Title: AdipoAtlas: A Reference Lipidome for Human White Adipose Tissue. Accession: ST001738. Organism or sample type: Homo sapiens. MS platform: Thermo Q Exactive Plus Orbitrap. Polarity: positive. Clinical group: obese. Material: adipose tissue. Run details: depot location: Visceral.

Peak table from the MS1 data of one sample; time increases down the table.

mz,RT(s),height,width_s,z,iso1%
100.076,1638,4.3e6,20,-,-
199.189,1640,2.1e6,15,-,-
214.095,1641,2.3e6,8,-,-
145.017,1642,2.0e6,15,-,-
198.185,1642,1.5e7,6,-,-
149.023,1642,2.8e6,3,-,-
100.076,1643,4.4e6,4,-,-
214.085,1643,2.5e6,15,-,-
214.084,1644,2.6e6,12,-,-
158.027,1644,2.8e7,8,-,-
141.000,1644,8.4e6,6,-,-
867.777,1645,2.9e6,31,1,63
141.000,1646,8.2e6,11,-,-
214.095,1646,2.1e6,15,-,-
862.822,1646,5.1e6,33,-,-
159.030,1646,2.0e6,7,-,-
863.825,1648,3.2e6,29,-,-
841.761,1648,3.0e6,24,-,-
563.540,1648,2.4e6,23,1,37
836.806,1650,5.2e6,26,1,61
149.023,1651,2.7e6,3,-,-
198.185,1651,1.5e7,13,-,-
144.982,1652,1.3e7,33,-,-
214.084,1652,2.6e6,10,-,-
103.956,1652,3.5e6,15,-,-
158.027,1653,2.7e7,10,1,7
146.980,1653,6.0e6,99,-,-
944.863,1654,2.6e6,23,-,-
100.076,1654,4.4e6,13,-,-
867.820,1655,2.0e6,19,-,-
145.017,1655,1.9e6,38,-,-
214.095,1656,2.2e6,11,-,-
198.185,1657,1.4e7,2,-,-
866.817,1657,3.5e6,17,-,-
214.085,1657,2.3e6,7,-,-
892.832,1658,1.8e7,18,1,64
214.085,1659,2.3e6,8,-,-
897.787,1660,5.6e6,25,1,63
141.000,1660,8.6e6,4,-,-
100.076,1661,4.2e6,2,-,-
914.765,1661,2.2e6,27,1,34
158.027,1662,2.7e7,5,-,-
913.761,1662,3.3e6,27,-,-
918.848,1663,1.6e7,22,1,61
141.000,1663,8.7e6,3,-,-
103.132,1664,9.6e6,44,-,-
103.956,1664,3.3e6,14,1,3
214.084,1664,2.3e6,12,-,-
940.781,1664,2.1e6,39,-,-
158.027,1664,2.8e7,4,-,-
924.807,1664,3.7e6,31,1,36
198.185,1665,1.5e7,9,-,-
939.777,1666,3.8e6,34,-,-
923.803,1666,5.4e6,31,-,-
141.000,1667,8.3e6,4,-,-
144.982,1669,1.2e7,13,-,-
141.000,1669,8.8e6,3,-,-
215.089,1669,2.7e6,109,-,-
214.095,1669,2.3e6,10,-,-
158.027,1671,2.9e7,10,-,-
100.076,1672,4.4e6,10,-,-
214.095,1672,2.0e6,5,-,-
141.000,1673,8.3e6,2,-,-
149.023,1673,3.0e6,2,-,-
159.030,1673,2.0e6,23,-,-
214.085,1674,2.3e6,9,-,-
149.023,1675,2.9e6,4,-,-
103.956,1677,3.0e6,7,-,-
141.000,1679,8.6e6,9,-,-
198.185,1679,1.6e7,23,-,-
100.076,1680,4.2e6,9,-,-
159.011,1680,2.3e6,124,-,-
118.087,1681,2.0e6,16,-,-
141.000,1682,8.8e6,6,-,-
214.084,1682,2.6e6,3,-,-
144.982,1682,1.2e7,11,-,-
214.084,1684,2.8e6,9,-,-
149.023,1685,3.4e6,14,-,-
214.095,1686,2.4e6,26,-,-
103.956,1689,3.0e6,8,-,-
100.076,1689,4.3e6,12,-,-
158.027,1690,2.7e7,4,-,-
177.055,1690,2.2e6,31,-,-
149.023,1691,3.2e6,4,-,-
199.189,1694,2.2e6,41,1,7
144.982,1695,1.2e7,7,-,-
103.956,1695,3.1e6,4,-,-
158.027,1697,3.0e7,15,1,7
216.085,1697,1.6e7,98,-,-
141.000,1697,9.0e6,14,-,-
149.023,1697,3.3e6,4,-,-
198.185,1700,1.6e7,16,-,-
103.956,1701,2.8e6,4,-,-
141.000,1702,8.8e6,6,-,-
100.076,1702,4.4e6,5,-,-
406.329,1702,2.4e6,49,1,27
212.074,1703,2.5e6,149,-,-
177.055,1703,2.1e6,7,-,-
149.023,1704,3.2e6,6,-,-
214.084,1704,2.7e6,16,-,-
199.189,1706,2.1e6,11,-,-
214.095,1707,2.6e6,13,-,-
103.956,1707,2.7e6,5,-,-
158.027,1708,2.8e7,4,-,-
236.072,1708,4.3e6,47,1,12
214.084,1709,2.9e6,9,-,-
141.000,1709,8.8e6,15,-,-
100.076,1710,4.4e6,8,-,-
214.085,1710,2.4e6,3,-,-
159.030,1710,2.0e6,10,-,-
548.504,1711,2.2e6,1267,-,-
177.055,1712,2.0e6,15,-,-
149.023,1712,3.3e6,3,-,-
158.027,1713,2.8e7,3,-,-
954.796,1714,3.2e6,13,-,-
214.095,1715,2.6e6,12,-,-
953.793,1716,4.9e6,12,-,-
979.809,1716,2.1e6,10,1,73
963.834,1716,5.0e6,13,1,70
937.819,1717,1.1e7,34,1,74
103.956,1717,2.1e6,3,-,-
100.076,1718,4.1e6,7,-,-
106.541,1718,2.3e6,3,-,-
102.128,1718,9.6e7,3,1,8
158.027,1719,2.6e7,11,1,7
103.650,1719,5.9e6,2,-,-
215.089,1719,2.4e6,4,-,-
103.956,1720,2.0e6,3,-,-
958.879,1720,6.2e7,12,1,66
935.873,1720,7.4e6,20,-,-
144.982,1720,7.3e6,3,-,-
103.650,1720,7.1e6,18,-,-
103.131,1720,7.0e6,3,-,-
885.788,1720,3.2e6,18,-,-
106.541,1720,2.9e6,8,-,-
198.185,1721,1.2e7,6,-,-
100.759,1721,7.1e6,4,-,-
141.000,1722,7.5e6,3,-,-
880.832,1723,5.5e7,12,1,63
100.871,1723,6.8e6,5,-,-
214.085,1723,2.0e6,7,-,-
215.089,1724,2.4e6,3,-,-
100.982,1725,2.5e6,3,-,-
605.550,1725,2.1e6,10,1,51
911.803,1726,1.4e7,24,-,-
103.131,1726,6.0e6,2,-,-
100.870,1726,3.4e6,4,-,-
103.956,1726,2.0e6,6,-,-
100.759,1726,1.3e7,7,-,-
100.871,1726,8.6e6,7,-,-
144.982,1726,7.0e6,6,-,-
100.759,1726,5.5e6,5,-,-
927.777,1726,4.7e6,30,1,64
913.810,1726,3.2e6,23,1,24
141.000,1727,7.4e6,7,-,-
103.762,1727,4.7e6,12,-,-
100.760,1728,1.3e7,6,-,-
912.807,1728,8.7e6,25,-,-
934.870,1728,3.3e7,20,-,-
103.762,1728,4.6e6,8,-,-
146.980,1728,3.5e6,5,-,-
198.185,1729,1.3e7,4,-,-
103.649,1729,2.7e6,5,-,-
384.347,1729,3.1e6,1463,-,-
214.095,1729,2.2e6,8,-,-
100.871,1730,7.5e6,7,-,-
215.089,1730,2.5e6,7,-,-
214.085,1730,2.0e6,5,-,-
102.128,1730,9.3e7,4,-,-
141.000,1731,7.6e6,4,-,-
102.128,1732,9.2e7,2,-,-
100.076,1732,4.1e6,5,-,-
215.089,1732,2.3e6,3,-,-
158.027,1733,2.6e7,10,-,-
214.084,1733,2.5e6,11,-,-
102.128,1733,9.7e7,3,-,-
216.085,1733,1.4e7,11,-,-
103.650,1735,4.0e6,8,-,-
215.089,1735,2.4e6,2,-,-
100.076,1736,3.8e6,3,-,-
158.027,1737,2.9e7,5,1,7
216.085,1737,1.6e7,4,-,-
198.185,1737,1.4e7,8,-,-
141.000,1738,8.4e6,7,-,-
103.956,1738,2.2e6,7,-,-
863.825,1739,2.1e6,10,1,43
100.076,1739,4.4e6,4,-,-
888.837,1740,2.7e6,11,1,62
862.822,1740,3.3e6,10,-,-
103.956,1741,2.2e6,3,-,-
149.023,1741,3.0e6,6,-,-
144.982,1742,9.2e6,6,-,-
146.980,1742,4.3e6,3,-,-
100.076,1742,4.2e6,11,-,-
214.085,1743,2.6e6,11,-,-
146.980,1743,4.4e6,2,-,-
158.027,1744,2.8e7,5,-,-
984.895,1745,5.0e6,15,1,72
103.956,1745,2.7e6,5,-,-
214.095,1745,2.8e6,16,-,-
158.027,1746,2.7e7,3,-,-
214.095,1748,2.1e6,11,-,-
158.027,1749,2.8e7,4,1,7
141.000,1749,9.2e6,12,-,-
212.074,1749,2.1e6,7,-,-
149.023,1750,3.1e6,6,-,-
214.084,1750,2.9e6,13,-,-
103.956,1750,2.6e6,5,-,-
103.956,1752,2.7e6,2,-,-
103.956,1754,2.7e6,2,-,-
100.076,1754,4.1e6,2,-,-
214.084,1756,2.5e6,7,-,-
158.027,1757,2.5e7,3,-,-
100.076,1757,4.3e6,10,-,-
144.982,1758,1.1e7,17,-,-
149.023,1758,3.3e6,10,-,-
103.956,1758,2.6e6,6,-,-
158.027,1759,3.1e7,6,-,-
141.000,1759,9.0e6,11,-,-
979.809,1760,2.2e6,27,1,72
214.095,1762,2.4e6,15,-,-
149.023,1763,3.3e6,3,-,-
214.085,1763,2.9e6,15,-,-
159.030,1763,2.2e6,23,-,-
144.982,1765,1.0e7,9,-,-
103.956,1765,2.7e6,6,-,-
141.000,1767,8.8e6,6,-,-
100.076,1767,4.4e6,8,-,-
177.055,1767,2.3e6,55,-,-
149.023,1767,3.4e6,4,-,-
100.076,1768,4.1e6,2,-,-
199.189,1770,2.0e6,3,-,-
100.076,1770,4.3e6,8,-,-
144.982,1771,1.0e7,3,-,-
141.000,1773,8.6e6,9,-,-
103.956,1773,2.8e6,4,-,-
158.027,1774,3.0e7,16,-,-
214.084,1776,2.8e6,17,-,-
885.767,1776,2.0e6,16,1,65
869.793,1776,3.9e6,13,1,54
864.838,1778,4.1e6,12,1,64
895.809,1778,2.5e6,18,-,-
890.853,1778,3.5e6,13,1,57
144.982,1779,1.0e7,9,-,-
199.189,1779,2.2e6,22,1,5
920.864,1780,3.1e6,13,1,66
141.000,1780,8.3e6,2,-,-
214.085,1781,2.9e6,18,-,-
158.027,1782,2.8e7,3,-,-
141.000,1782,8.9e6,8,-,-
103.956,1783,2.8e6,8,-,-
214.095,1784,2.6e6,22,-,-
144.982,1785,1.1e7,9,-,-
214.084,1785,2.8e6,8,-,-
149.023,1786,3.5e6,15,-,-
214.085,1786,2.7e6,3,-,-
103.956,1788,2.8e6,5,-,-
149.023,1788,3.4e6,5,-,-
216.085,1789,1.7e7,89,-,-
158.027,1792,3.0e7,11,-,-
103.956,1792,3.0e6,6,-,-
214.084,1793,2.7e6,10,-,-
141.000,1794,8.5e6,2,-,-
149.023,1794,3.0e6,4,-,-
177.055,1794,2.1e6,6,-,-
146.980,1796,5.4e6,58,-,-
103.956,1797,3.1e6,4,-,-
158.027,1798,2.9e7,4,-,-
141.000,1798,8.9e6,4,-,-
214.084,1798,2.8e6,13,-,-
177.055,1798,2.2e6,8,-,-
158.027,1799,2.9e7,3,-,-
149.023,1800,3.5e6,3,-,-
159.011,1801,2.6e6,154,-,-
100.076,1804,4.5e6,10,-,-
226.951,1804,5.2e6,87,-,-
177.055,1804,2.3e6,4,-,-
144.982,1805,1.2e7,14,-,-
149.023,1805,3.4e6,5,-,-
158.027,1807,2.8e7,8,-,-
214.085,1807,2.9e6,16,-,-
158.027,1809,2.6e7,2,-,-
214.095,1811,2.8e6,37,1,8
149.023,1812,3.4e6,11,-,-
212.074,1812,2.4e6,62,-,-
159.030,1812,2.0e6,4,-,-
158.027,1815,2.9e7,5,-,-
103.956,1815,3.2e6,23,-,-
144.982,1817,1.1e7,19,-,-
158.027,1818,2.9e7,6,-,-
177.055,1820,2.2e6,23,-,-
159.030,1820,2.1e6,8,-,-
214.085,1823,2.7e6,21,-,-
158.027,1826,2.8e7,4,-,-
141.000,1826,8.7e6,17,-,-
149.023,1826,3.4e6,9,-,-
982.828,1826,2.4e6,35,-,-
214.095,1826,2.1e6,7,-,-
103.956,1827,2.9e6,5,-,-
960.895,1828,9.1e6,29,1,72
981.824,1828,3.9e6,18,-,-
966.854,1828,3.4e6,32,1,35
986.911,1828,7.3e6,13,1,66
1007.840,1828,2.9e6,16,1,67
100.076,1829,4.2e6,6,-,-
991.866,1829,3.8e6,14,1,73
158.027,1830,2.8e7,4,-,-
965.850,1830,5.1e6,33,-,-
988.917,1831,2.0e6,14,-,-
158.027,1832,2.9e7,2,-,-
141.000,1832,9.1e6,3,-,-
214.095,1832,2.3e6,14,-,-
103.956,1833,3.0e6,6,-,-
214.085,1834,2.8e6,26,-,-
908.864,1835,5.4e6,14,1,64
144.982,1835,1.1e7,3,-,-
103.956,1835,2.9e6,3,-,-
214.085,1837,2.8e6,11,-,-
913.819,1838,2.4e6,17,1,71
100.076,1838,4.3e6,5,-,-
158.027,1839,2.9e7,6,1,7
934.879,1839,1.3e7,15,-,-
141.000,1839,8.8e6,8,-,-
217.089,1839,2.2e6,1328,-,-
144.982,1841,1.1e7,10,-,-
935.883,1841,8.9e6,15,1,31
955.809,1841,4.4e6,20,1,63
939.835,1842,5.8e6,19,1,68
158.027,1843,2.9e7,7,-,-
149.023,1843,3.3e6,18,-,-
103.956,1843,3.2e6,5,-,-
177.055,1843,2.2e6,3,-,-
141.000,1844,8.8e6,6,-,-
100.076,1844,4.0e6,3,-,-
103.956,1845,2.7e6,4,-,-
100.076,1848,4.2e6,11,-,-
214.084,1848,2.7e6,20,-,-
144.982,1849,1.1e7,5,-,-
103.956,1849,2.9e6,6,-,-
158.027,1850,2.7e7,5,-,-
149.023,1851,3.5e6,3,-,-
149.023,1853,3.2e6,4,-,-
141.000,1854,8.6e6,7,-,-
216.085,1855,1.6e7,32,-,-
103.956,1855,3.1e6,6,-,-
100.076,1857,4.2e6,3,-,-
100.076,1859,4.6e6,4,-,-
149.023,1859,3.5e6,8,-,-
199.189,1859,2.3e6,11,-,-
214.084,1860,3.0e6,10,-,-
144.982,1861,1.2e7,7,-,-
141.000,1861,9.3e6,6,-,-
158.027,1862,3.0e7,3,-,-
103.956,1862,3.1e6,4,-,-
149.023,1862,3.0e6,2,-,-
159.030,1863,2.1e6,7,-,-
149.023,1864,3.2e6,3,-,-
100.076,1866,4.3e6,8,-,-
149.023,1867,3.3e6,4,-,-
141.000,1867,8.7e6,6,-,-
103.956,1867,3.3e6,5,-,-
144.982,1868,1.2e7,3,-,-
226.951,1868,4.7e6,49,-,-
149.023,1869,3.4e6,3,-,-
214.085,1871,2.0e6,6,-,-
149.023,1871,3.4e6,6,-,-
214.084,1872,2.5e6,11,-,-
158.027,1872,2.9e7,7,1,6
141.000,1872,9.1e6,7,-,-
103.956,1872,3.3e6,9,-,-
199.189,1872,2.1e6,5,-,-
144.982,1873,1.2e7,7,-,-
144.982,1878,1.2e7,5,-,-
226.952,1878,4.9e6,37,-,-
149.023,1878,3.3e6,5,-,-
158.027,1878,2.9e7,6,-,-
100.076,1878,4.6e6,7,-,-
141.000,1879,8.9e6,6,-,-
103.956,1879,3.1e6,6,-,-
214.084,1879,2.6e6,8,-,-
144.982,1884,1.2e7,9,-,-
212.074,1884,2.5e6,148,-,-
103.132,1885,7.9e6,3,-,-
100.076,1885,4.4e6,7,-,-
149.023,1885,3.6e6,10,-,-
103.956,1886,3.3e6,6,-,-
214.084,1888,2.6e6,14,-,-
159.030,1888,2.1e6,9,-,-
141.000,1891,9.0e6,8,-,-
214.085,1891,2.7e6,11,-,-
144.982,1892,1.2e7,6,-,-
103.956,1893,3.3e6,6,-,-
100.076,1894,4.6e6,7,-,-
103.132,1895,8.8e6,9,-,-
214.085,1897,2.8e6,15,-,-
103.956,1898,3.0e6,4,-,-
214.085,1898,2.5e6,4,-,-
141.000,1898,9.2e6,8,-,-
159.030,1899,2.0e6,2,-,-
103.956,1900,3.0e6,3,-,-
